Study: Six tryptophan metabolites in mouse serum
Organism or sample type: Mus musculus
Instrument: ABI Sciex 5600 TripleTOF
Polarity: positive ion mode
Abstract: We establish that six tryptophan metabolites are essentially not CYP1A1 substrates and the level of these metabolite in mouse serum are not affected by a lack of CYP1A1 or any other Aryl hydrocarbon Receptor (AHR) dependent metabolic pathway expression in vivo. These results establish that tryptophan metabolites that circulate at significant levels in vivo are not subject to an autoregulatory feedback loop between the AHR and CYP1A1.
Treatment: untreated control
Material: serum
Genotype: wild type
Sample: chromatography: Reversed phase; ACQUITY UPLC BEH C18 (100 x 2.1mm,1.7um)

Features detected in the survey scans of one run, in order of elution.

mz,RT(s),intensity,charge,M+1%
588.414,815,1.8e3,-,-
540.307,817,3.3e4,1,34
382.272,817,2.4e4,1,23
506.325,817,5.8e3,-,-
297.244,817,2.0e3,-,-
512.335,820,5.8e4,-,-
534.317,820,1.6e4,-,-
357.280,820,3.8e3,-,-
726.418,820,3.4e3,-,-
279.231,820,3.1e3,-,-
516.306,822,1.3e5,1,25
452.277,822,1.1e4,-,-
275.627,822,7.1e3,-,-
266.640,822,6.3e3,-,-
494.324,825,4.8e5,1,52
385.274,825,6.2e3,1,34
476.314,825,3.7e3,-,-
790.558,825,3.2e3,1,80
617.435,825,2.9e3,2,69
596.242,827,2.9e3,-,-
391.285,827,2.3e3,-,-
361.276,827,2.2e3,-,-
295.226,827,1.9e3,-,-
595.923,827,1.8e3,-,-
546.348,829,1.4e4,-,-
538.425,829,5.7e3,-,-
740.435,829,2.9e3,-,-
622.266,829,2.2e3,-,-
568.340,832,3.3e6,1,30
526.294,832,8.7e5,1,33
590.322,832,1.7e5,1,36
548.276,832,4.5e4,1,32
558.298,832,9.2e3,-,-
296.159,832,3.1e3,-,-
502.293,834,2.0e5,1,34
482.325,834,1.6e5,1,28
524.276,834,1.4e4,1,53
572.357,834,3.8e3,-,-
605.429,834,3.5e3,-,-
624.262,834,2.6e3,-,-
